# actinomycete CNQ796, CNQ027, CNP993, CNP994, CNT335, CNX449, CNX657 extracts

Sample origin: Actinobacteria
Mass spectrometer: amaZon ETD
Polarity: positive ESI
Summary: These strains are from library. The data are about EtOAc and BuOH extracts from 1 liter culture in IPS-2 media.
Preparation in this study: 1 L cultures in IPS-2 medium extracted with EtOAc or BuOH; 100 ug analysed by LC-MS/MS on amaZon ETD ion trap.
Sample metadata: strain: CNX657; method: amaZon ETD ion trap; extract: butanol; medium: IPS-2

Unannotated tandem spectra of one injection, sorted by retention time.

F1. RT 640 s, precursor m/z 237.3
MZ=163.5 int=39 / MZ=192.3 int=23 / MZ=193.1 int=54 / MZ=193.4 int=16 / MZ=196.3 int=23 / MZ=198.1 int=55 / MZ=199.3 int=18 / MZ=208.1 int=17 / MZ=209.3 int=20 / MZ=213.9 int=33 / MZ=214.3 int=21 / MZ=216.1 int=100 / MZ=216.4 int=46 / MZ=217.0 int=21 / MZ=218.2 int=75 / MZ=219.3 int=40 / MZ=220.1 int=54 / MZ=221.2 int=24 / MZ=225.8 int=18 / MZ=227.4 int=21 / MZ=228.1 int=22 / MZ=237.2 int=27

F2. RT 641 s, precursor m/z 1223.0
MZ=696.0 int=3 / MZ=715.9 int=4 / MZ=878.0 int=11 / MZ=878.3 int=2 / MZ=878.9 int=2 / MZ=1040.1 int=40 / MZ=1040.3 int=4 / MZ=1222.9 int=100 / MZ=1223.2 int=32

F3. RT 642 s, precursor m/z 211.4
MZ=138.8 int=21 / MZ=166.4 int=19 / MZ=167.3 int=45 / MZ=168.3 int=20 / MZ=169.3 int=68 / MZ=171.2 int=43 / MZ=173.2 int=72 / MZ=173.4 int=16 / MZ=176.2 int=42 / MZ=182.2 int=49 / MZ=183.3 int=81 / MZ=183.5 int=29 / MZ=187.3 int=55 / MZ=187.8 int=45 / MZ=192.0 int=48 / MZ=193.3 int=100 / MZ=194.2 int=73 / MZ=195.2 int=24 / MZ=196.3 int=21 / MZ=201.8 int=19 / MZ=207.1 int=14 / MZ=211.6 int=35

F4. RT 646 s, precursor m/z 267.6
MZ=123.5 int=26 / MZ=136.5 int=97 / MZ=145.5 int=24 / MZ=154.2 int=34 / MZ=167.4 int=34 / MZ=170.2 int=23 / MZ=171.3 int=30 / MZ=184.3 int=41 / MZ=213.0 int=27 / MZ=225.1 int=40 / MZ=227.2 int=21 / MZ=230.3 int=23 / MZ=233.4 int=45 / MZ=237.4 int=23 / MZ=243.2 int=36 / MZ=244.1 int=40 / MZ=246.0 int=43 / MZ=247.0 int=25 / MZ=249.3 int=82 / MZ=250.2 int=32 / MZ=251.0 int=59 / MZ=251.4 int=100

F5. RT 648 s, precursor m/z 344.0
MZ=183.2 int=6 / MZ=185.4 int=29 / MZ=186.3 int=12 / MZ=199.3 int=6 / MZ=213.3 int=100 / MZ=229.3 int=10 / MZ=230.2 int=7 / MZ=247.0 int=7 / MZ=253.0 int=7 / MZ=256.1 int=11 / MZ=281.3 int=8 / MZ=303.0 int=20 / MZ=306.6 int=6 / MZ=307.2 int=9 / MZ=308.2 int=10 / MZ=315.2 int=8 / MZ=324.2 int=11 / MZ=325.2 int=10 / MZ=326.0 int=19 / MZ=326.5 int=7 / MZ=327.2 int=15 / MZ=327.4 int=7

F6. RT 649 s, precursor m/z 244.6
MZ=114.6 int=14 / MZ=142.3 int=41 / MZ=153.3 int=37 / MZ=156.3 int=14 / MZ=172.6 int=26 / MZ=187.3 int=15 / MZ=197.5 int=32 / MZ=198.4 int=17 / MZ=202.1 int=38 / MZ=203.2 int=24 / MZ=205.1 int=20 / MZ=217.2 int=22 / MZ=220.1 int=100 / MZ=221.0 int=31 / MZ=225.1 int=56 / MZ=226.4 int=41 / MZ=226.7 int=14 / MZ=227.2 int=28 / MZ=228.2 int=48 / MZ=229.2 int=18 / MZ=234.8 int=22 / MZ=235.3 int=19

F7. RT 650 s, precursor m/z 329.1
MZ=167.4 int=11 / MZ=199.3 int=15 / MZ=215.9 int=10 / MZ=228.2 int=14 / MZ=230.3 int=22 / MZ=253.6 int=17 / MZ=266.1 int=17 / MZ=268.8 int=10 / MZ=270.3 int=12 / MZ=282.0 int=44 / MZ=298.3 int=11 / MZ=301.3 int=13 / MZ=302.1 int=23 / MZ=305.0 int=20 / MZ=310.1 int=46 / MZ=311.3 int=50 / MZ=312.1 int=100 / MZ=313.2 int=18 / MZ=314.0 int=11 / MZ=319.1 int=12 / MZ=319.7 int=12 / MZ=329.3 int=23

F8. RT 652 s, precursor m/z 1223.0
MZ=716.0 int=4 / MZ=878.1 int=8 / MZ=1040.1 int=31 / MZ=1040.4 int=2 / MZ=1041.1 int=6 / MZ=1222.9 int=100 / MZ=1223.1 int=32

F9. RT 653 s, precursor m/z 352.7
MZ=146.4 int=2 / MZ=194.2 int=2 / MZ=195.3 int=2 / MZ=259.3 int=3 / MZ=310.9 int=3 / MZ=311.3 int=2 / MZ=319.0 int=3 / MZ=329.3 int=100 / MZ=329.8 int=13 / MZ=330.3 int=18 / MZ=330.7 int=4 / MZ=331.4 int=11 / MZ=331.8 int=3 / MZ=333.2 int=5 / MZ=333.8 int=4 / MZ=335.2 int=11 / MZ=336.0 int=5 / MZ=344.4 int=3 / MZ=347.4 int=2

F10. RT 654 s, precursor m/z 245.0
MZ=154.2 int=18 / MZ=173.3 int=14 / MZ=189.4 int=16 / MZ=197.4 int=38 / MZ=198.2 int=19 / MZ=199.3 int=30 / MZ=200.1 int=20 / MZ=201.3 int=22 / MZ=203.2 int=28 / MZ=204.1 int=19 / MZ=204.9 int=16 / MZ=206.1 int=100 / MZ=217.4 int=69 / MZ=217.5 int=34 / MZ=221.0 int=21 / MZ=222.4 int=14 / MZ=225.4 int=49 / MZ=226.2 int=67 / MZ=227.4 int=25 / MZ=228.1 int=28 / MZ=228.4 int=49 / MZ=238.5 int=48

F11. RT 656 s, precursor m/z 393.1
MZ=149.4 int=41 / MZ=263.3 int=45 / MZ=279.1 int=34 / MZ=312.0 int=29 / MZ=329.6 int=25 / MZ=338.3 int=23 / MZ=348.0 int=25 / MZ=349.1 int=92 / MZ=351.2 int=28 / MZ=351.8 int=24 / MZ=357.2 int=24 / MZ=358.1 int=60 / MZ=370.5 int=28 / MZ=374.1 int=87 / MZ=374.4 int=23 / MZ=375.1 int=86 / MZ=376.1 int=88 / MZ=376.8 int=34 / MZ=377.3 int=34 / MZ=381.5 int=49 / MZ=386.0 int=100 / MZ=386.4 int=28

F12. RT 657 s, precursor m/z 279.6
MZ=119.5 int=41 / MZ=120.5 int=51 / MZ=149.3 int=46 / MZ=166.3 int=100 / MZ=167.3 int=39 / MZ=168.2 int=32 / MZ=177.3 int=27 / MZ=191.3 int=33 / MZ=205.2 int=59 / MZ=213.2 int=46 / MZ=213.8 int=47 / MZ=232.7 int=33 / MZ=233.2 int=47 / MZ=234.2 int=37 / MZ=237.0 int=28 / MZ=248.2 int=41 / MZ=251.1 int=48 / MZ=260.1 int=57 / MZ=261.2 int=53 / MZ=262.0 int=51 / MZ=269.6 int=61 / MZ=271.1 int=27
